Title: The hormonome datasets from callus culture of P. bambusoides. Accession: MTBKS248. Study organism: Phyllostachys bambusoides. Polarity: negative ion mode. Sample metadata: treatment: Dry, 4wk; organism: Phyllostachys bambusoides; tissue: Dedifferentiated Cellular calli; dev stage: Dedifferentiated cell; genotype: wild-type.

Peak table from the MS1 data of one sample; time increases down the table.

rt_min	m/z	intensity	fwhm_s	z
6.08	291.008	1.3e3	6	-
6.17	289.166	4.6e6	4	-
6.17	291.091	1.6e5	9	-
6.17	291.182	1.6e5	5	-
6.17	291.172	7.9e4	5	-
6.19	289.110	6.8e3	3	-
6.29	290.988	1.5e3	3	-
6.33	291.164	3.4e3	4	-
6.34	289.076	2.2e4	11	-
6.34	289.113	4.9e3	9	-
6.36	291.182	6.8e4	7	-
6.37	289.061	9.9e3	7	-
6.38	289.120	4.1e4	6	-
6.45	291.091	6.6e5	6	-
6.56	291.135	2.0e5	5	-
6.56	289.039	3.2e3	10	-
6.58	289.051	8.9e3	5	-
6.59	291.108	4.1e4	16	-
6.61	289.061	1.7e4	8	-
6.61	289.183	9.2e3	19	-
6.61	289.152	6.2e3	9	-
6.62	291.172	2.2e4	12	-
6.67	288.965	3.0e3	7	-
6.70	290.988	3.0e3	6	-
6.72	289.024	1.7e3	3	-
6.75	291.182	8.7e4	6	-
6.77	289.049	2.1e3	9	-
6.77	289.144	1.6e3	2	-
6.84	291.008	8.2e2	2	-
6.87	291.096	6.9e5	6	-
6.89	289.084	1.3e4	8	-
6.94	291.145	1.2e5	9	-
6.95	289.105	3.5e3	5	-
6.98	289.012	6.3e3	36	-
6.98	289.049	2.3e3	6	-
6.98	291.160	2.2e3	4	-
7.00	289.120	1.1e4	8	-
7.00	289.031	2.2e3	3	-
7.01	291.181	1.1e5	6	-
7.03	289.076	2.3e5	7	-
7.05	291.072	1.2e4	8	-
7.05	291.135	8.6e4	22	-
7.08	289.092	4.3e5	6	-
7.10	289.153	1.2e4	8	-
7.11	289.085	1.4e4	9	-
7.13	289.049	2.0e3	6	-
7.19	291.091	9.1e4	8	-
7.21	291.145	2.2e5	6	-
7.24	289.166	3.3e6	6	-
7.24	291.171	5.6e4	6	-
7.27	289.103	4.7e3	3	-
7.29	291.051	3.4e3	13	-
7.32	289.084	1.2e4	9	-
7.32	289.152	4.6e3	3	-
7.38	291.009	1.2e3	2	-
7.39	290.988	1.8e3	6	-
7.40	291.160	2.8e3	4	-
7.41	289.062	1.0e4	35	-
7.45	289.130	2.0e5	10	-
7.49	291.091	1.0e5	5	-
7.52	137.049	6.3e3	3	-
7.52	137.052	4.7e3	3	-
7.54	141.056	1.9e4	18	-
7.54	136.999	1.1e3	3	-
7.54	137.097	9.2e2	4	-
7.54	141.092	1.2e4	7	-
7.57	137.004	2.0e3	32	-
7.57	141.019	2.0e4	71	-
7.59	140.986	4.7e4	3	-
7.61	136.992	4.6e3	9	-
7.63	137.020	2.6e4	8	-
7.63	137.036	3.7e3	11	-
7.64	141.031	3.2e3	20	-
7.65	141.039	4.7e2	2	-
7.66	137.044	1.4e3	10	-
7.68	136.992	3.9e3	8	-
7.69	140.986	5.1e4	6	-
7.70	141.017	5.0e4	71	-
7.74	137.097	1.2e3	8	-
7.74	140.986	5.2e4	12	-
7.79	137.030	1.4e3	3	-
7.80	137.036	3.8e3	12	-
7.81	141.023	7.3e2	2	-
7.81	137.019	2.5e3	2	-
7.82	137.061	3.3e3	19	-
7.83	136.991	3.9e3	4	-
7.85	137.021	3.1e3	2	-
7.87	137.061	4.0e3	3	-
7.88	141.031	2.8e3	2	-
7.88	141.067	1.1e3	22	-
7.88	137.020	1.9e3	3	-
7.91	136.991	4.8e3	5	-
7.92	141.023	8.4e2	2	-
7.93	136.974	1.2e3	5	-
7.96	136.992	3.7e3	10	-
7.96	137.036	3.5e3	4	-
7.97	141.056	2.8e4	16	-
8.00	136.999	9.5e2	18	-
8.00	141.050	6.8e5	8	-
8.01	137.061	4.6e3	12	-
8.04	141.039	1.1e3	2	-
8.05	137.097	6.3e2	9	-
8.09	141.044	2.2e3	5	-
8.09	137.024	2.4e5	18	-
8.14	140.986	4.9e4	4	-
8.15	136.991	2.9e3	3	-
8.17	137.030	1.3e3	3	-
8.20	140.986	5.2e4	7	-
8.24	137.097	1.4e3	9	-
8.24	137.044	1.2e3	13	-
8.26	141.031	3.5e3	24	-
8.28	136.992	3.6e3	10	-
8.28	141.092	1.4e4	18	-
8.30	137.036	3.0e3	14	-
8.31	140.986	4.1e4	3	-
8.35	140.986	4.3e4	3	-
8.37	141.002	1.4e3	9	-
8.40	137.097	9.3e2	3	-
8.42	140.986	5.1e4	7	-
8.44	137.052	1.2e3	6	-
8.46	137.049	1.3e3	9	-
8.49	137.036	2.9e3	9	-
8.50	137.044	1.1e3	8	-
8.54	136.991	3.1e3	15	-
8.54	137.097	9.4e2	11	-
8.54	137.004	8.1e2	3	-
8.60	140.986	4.8e4	6	-
8.60	141.092	1.9e4	8	-
8.60	141.056	8.5e3	9	-
8.63	141.031	2.9e3	5	-
8.63	136.991	3.2e3	5	-
8.64	136.999	1.1e3	5	-
8.66	137.004	1.6e3	7	-
8.67	137.036	3.4e3	5	-
8.73	347.118	4.0e4	11	-
8.76	347.099	6.0e3	7	-
8.77	347.148	9.8e3	6	-
8.79	347.172	4.8e5	6	-
8.80	349.223	7.6e3	9	-
8.81	349.177	4.4e4	6	-
8.81	349.115	1.5e4	9	-
8.82	347.025	1.8e3	3	-
8.83	349.070	3.8e3	6	-
8.86	347.089	1.6e5	5	-
8.86	349.151	4.9e5	6	-
8.90	349.105	1.2e4	17	-
8.92	347.198	1.8e3	3	-
8.96	349.014	2.4e3	5	-
8.96	347.056	2.3e3	3	-
8.97	347.066	3.4e3	4	-
8.97	347.007	1.6e3	2	-
8.98	349.197	2.1e3	2	-
9.00	347.126	3.2e4	19	-
9.00	349.141	2.4e4	9	-
9.01	347.191	1.1e4	6	-
9.03	349.163	2.3e6	6	-
9.06	347.056	2.1e3	5	-
9.09	346.995	7.8e4	47	-
9.14	347.162	1.8e5	5	-
9.17	349.212	2.8e3	9	-
9.19	349.094	3.3e5	5	-
9.22	349.187	2.1e5	14	-
9.25	347.055	1.9e3	3	-
9.29	346.961	2.8e3	6	-
9.30	347.198	2.7e3	13	-
9.34	347.198	2.1e3	10	-
9.35	347.090	6.2e3	23	-
9.40	347.135	4.7e5	5	-
9.41	349.141	2.8e4	7	-
9.41	349.105	1.8e4	10	-
9.45	349.213	2.2e3	3	-
9.46	349.115	6.0e3	25	-
9.47	347.117	7.6e3	8	-
9.47	349.070	2.0e3	3	-
9.48	347.099	4.3e3	10	-
9.49	347.078	2.2e4	4	-
9.53	179.014	2.7e4	83	-
9.56	179.108	2.5e3	12	-
9.59	173.995	8.4e2	2	-
9.60	174.020	1.7e3	12	-
9.60	179.088	7.1e4	7	-
9.69	179.119	2.9e4	6	-
9.72	179.041	5.6e2	3	-
9.74	179.091	1.5e3	5	-
9.76	179.083	8.2e2	2	-
9.78	179.108	2.1e3	9	-
9.79	174.078	9.4e2	3	-
9.82	174.085	1.3e5	8	-
9.88	179.056	6.4e3	50	-
9.88	174.122	7.3e3	7	-
9.89	174.041	2.3e3	12	-
9.89	179.083	8.2e2	3	-
9.91	179.030	6.2e2	2	-
9.92	174.097	1.6e3	7	-
9.96	179.046	2.7e3	17	-
9.97	174.020	1.8e3	17	-
10.00	178.958	9.7e2	6	-
10.01	173.926	7.0e2	2	-
10.01	178.943	8.3e2	3	-
10.06	179.035	1.5e5	10	-
10.09	174.020	1.7e3	9	-
10.12	179.048	4.8e4	8	-
10.14	174.122	1.0e3	4	-
10.18	174.078	6.3e2	2	-
10.19	179.002	2.3e3	6	-
10.20	179.010	1.1e4	22	-
10.26	179.119	4.1e4	7	-
10.30	174.097	2.1e3	10	-
10.37	174.122	4.8e3	9	-
10.38	179.083	9.4e2	8	-
10.42	179.072	4.4e4	11	-
10.54	173.995	1.2e3	8	-
10.54	174.028	1.0e3	3	-
10.55	179.079	5.2e3	4	-
10.58	179.088	7.2e5	7	-
10.61	179.096	4.1e3	3	-
10.63	174.085	7.4e4	10	-
10.68	174.078	1.0e3	5	-
10.69	174.049	1.4e3	22	-
10.73	174.056	7.3e3	11	-
10.84	179.041	6.0e2	3	-
10.87	178.999	3.8e3	119	-
10.87	179.075	1.3e3	3	-
10.87	178.943	8.7e2	3	-
10.87	174.077	1.2e3	2	-
10.97	174.110	2.1e3	8	-
10.98	179.062	2.5e3	5	-
10.98	173.995	5.3e2	2	-
11.01	179.071	4.5e5	9	-
11.02	174.020	1.7e3	31	-
11.04	174.122	2.1e4	7	-
11.06	179.081	2.0e3	3	-
11.10	179.119	5.7e2	5	-
11.16	174.078	3.8e3	8	-
11.17	178.943	8.7e2	3	-
11.19	173.995	6.9e2	3	-
11.21	179.063	2.9e3	4	-
11.22	174.092	1.3e3	7	-
11.23	179.081	2.2e3	3	-
11.25	179.082	1.1e3	3	-
11.31	179.082	8.9e2	3	-
11.36	173.995	1.6e3	8	-
11.37	179.035	1.1e6	8	-
11.42	179.045	4.5e3	2	-
11.43	179.045	2.6e3	3	-
11.43	179.064	1.5e3	4	-
11.47	178.978	2.7e4	30	-
11.52	263.035	3.9e3	32	-
11.54	269.077	2.0e3	2	-
11.55	269.113	1.0e3	2	-
11.56	263.056	4.4e3	65	-
11.56	269.124	2.9e3	6	-
11.56	269.115	1.4e3	4	-
11.57	269.044	1.6e3	3	-
11.58	263.112	1.7e4	8	-
11.59	269.067	3.0e3	37	-
11.64	263.093	8.3e4	8	-
11.65	269.249	1.7e3	9	-
11.70	263.041	1.4e3	9	-
11.72	269.249	1.5e3	2	-
11.73	262.935	1.8e3	15	-
11.80	263.050	9.1e2	2	-
11.81	263.140	3.4e3	7	-
11.82	269.059	1.8e3	7	-
11.85	269.044	2.2e3	8	-
11.89	262.935	2.0e3	11	-
11.90	269.124	1.4e3	3	-
11.91	263.042	1.3e3	7	-
11.94	269.005	1.2e3	3	-
12.00	269.045	1.3e3	3	-
12.04	263.093	5.2e4	10	-
12.06	269.077	2.4e3	8	-
12.07	269.167	9.5e3	6	-
12.09	263.139	9.7e2	3	-
12.10	269.094	2.9e3	3	-
12.13	263.129	1.8e4	8	-
12.15	263.140	1.8e3	9	-
12.16	263.122	1.9e3	5	-
12.16	263.041	1.5e3	4	-
12.18	269.103	2.7e5	10	-
12.25	269.067	2.3e3	10	-
12.27	269.176	1.6e4	7	-
12.30	269.123	1.9e3	19	-
12.31	269.059	2.4e3	5	-
12.32	263.150	2.3e5	6	-
12.36	263.041	1.4e3	8	-
12.38	269.093	1.0e4	6	-
12.40	269.045	5.2e3	8	-
12.41	269.159	4.2e3	7	-
12.41	269.005	1.1e3	2	-
12.43	269.249	1.2e3	3	-
12.44	263.104	6.4e5	6	-
12.47	263.139	4.9e3	6	-
12.47	263.035	2.2e3	15	-
12.47	262.935	1.1e3	2	-
12.48	269.150	5.8e3	6	-
12.54	269.059	2.1e3	6	-
12.54	269.249	1.8e3	3	-
12.54	262.935	1.5e3	2	-
12.60	263.093	1.9e6	5	-
12.61	269.115	1.3e3	5	-
12.65	269.059	2.6e3	3	-
12.65	269.082	1.4e3	5	-
12.65	269.124	1.9e3	6	-
12.68	269.212	6.7e3	179	-
12.70	269.150	7.2e3	7	-
12.72	263.035	1.2e3	3	-
12.73	269.082	1.4e3	4	-
12.75	269.046	2.1e3	5	-
12.78	269.249	1.3e3	3	-
12.79	263.150	1.3e4	7	-
12.83	269.068	2.0e3	7	-
12.87	263.129	6.0e4	5	-
12.91	269.176	1.9e4	11	-
12.94	263.041	2.0e3	2	-
12.94	263.140	1.2e3	5	-
12.96	269.103	5.8e4	9	-
13.00	269.131	2.5e3	2	-
13.00	263.035	1.8e3	10	-
13.01	269.081	1.3e3	4	-
13.02	263.177	3.1e3	5	-
13.05	262.976	1.7e3	7	-
13.05	269.166	1.2e6	5	-
13.11	263.129	1.8e5	6	-
13.13	269.025	2.2e3	2	-
13.15	263.041	3.8e3	10	-
13.15	263.025	3.4e3	7	-
13.16	269.046	4.2e3	5	-
13.18	269.248	1.2e3	2	-
13.18	262.935	1.9e3	2	-
13.20	269.140	3.0e5	8	-
13.23	262.935	1.7e3	4	-
13.24	269.059	1.7e3	5	-
13.26	269.088	1.2e4	110	-
13.26	263.140	1.3e3	5	-
13.27	263.035	2.1e3	10	-
13.28	268.999	4.0e4	8	-
13.33	263.177	1.9e3	4	-
13.37	263.068	2.7e3	13	-
13.38	269.249	1.0e3	4	-
13.39	269.159	3.1e3	10	-
13.39	269.115	1.4e3	10	-
13.47	262.935	2.2e3	10	-
13.47	263.041	1.7e3	3	-
13.47	263.140	9.9e2	3	-
13.48	269.249	1.4e3	2	-
13.48	262.976	1.3e3	4	-
13.48	263.177	1.2e3	2	-
13.51	268.999	1.7e4	8	-
13.52	263.056	3.7e3	18	-
13.52	263.035	1.8e3	6	-
13.54	263.042	1.7e3	3	-
13.56	269.081	4.3e3	9	-
13.56	269.124	1.6e3	4	-
13.58	263.140	1.2e3	2	-
13.60	263.068	2.5e3	4	-
13.63	269.167	1.8e3	8	-
13.65	262.935	2.1e3	9	-
13.67	263.041	1.3e3	7	-
13.67	269.115	1.7e3	16	-
13.71	262.988	7.4e3	8	-
13.73	269.123	2.3e3	11	-
13.74	263.035	9.5e2	2	-
13.77	263.140	1.1e3	6	-
13.77	263.041	1.1e3	3	-
13.79	268.998	1.3e3	3	-
13.81	269.067	1.8e3	5	-
13.84	269.082	4.1e4	6	-
13.86	269.176	2.1e4	14	-
13.88	262.935	2.4e3	3	-
13.89	269.140	2.5e5	8	-
13.92	269.167	1.5e3	3	-
13.93	263.041	1.4e3	9	-
13.93	263.035	8.9e2	3	-
13.96	269.059	2.6e3	9	-
13.97	262.976	1.1e3	6	-
14.02	263.140	1.1e3	3	-
14.04	268.999	7.4e3	8	-
14.05	262.976	1.5e3	2	-
14.06	263.150	6.1e3	15	-
14.06	263.177	1.6e3	5	-
14.08	263.140	1.2e3	3	-
14.16	263.041	1.6e3	7	-
14.18	269.067	2.7e3	6	-
14.18	263.140	1.0e3	3	-
14.20	269.249	1.2e3	2	-
14.23	263.177	3.5e3	9	-
14.24	263.035	1.4e3	3	-
14.25	263.041	1.4e3	4	-
14.25	269.176	1.9e5	8	-
14.30	263.104	1.0e4	9	-
14.30	263.068	1.4e3	4	-
14.34	269.017	1.4e3	4	-
14.38	263.068	1.3e3	4	-
14.41	263.006	2.4e4	6	-
14.43	268.999	1.7e3	9	-
14.46	263.140	2.1e3	9	-
14.49	269.159	2.3e3	4	-
14.49	269.124	1.1e3	2	-
14.49	263.068	1.4e3	4	-
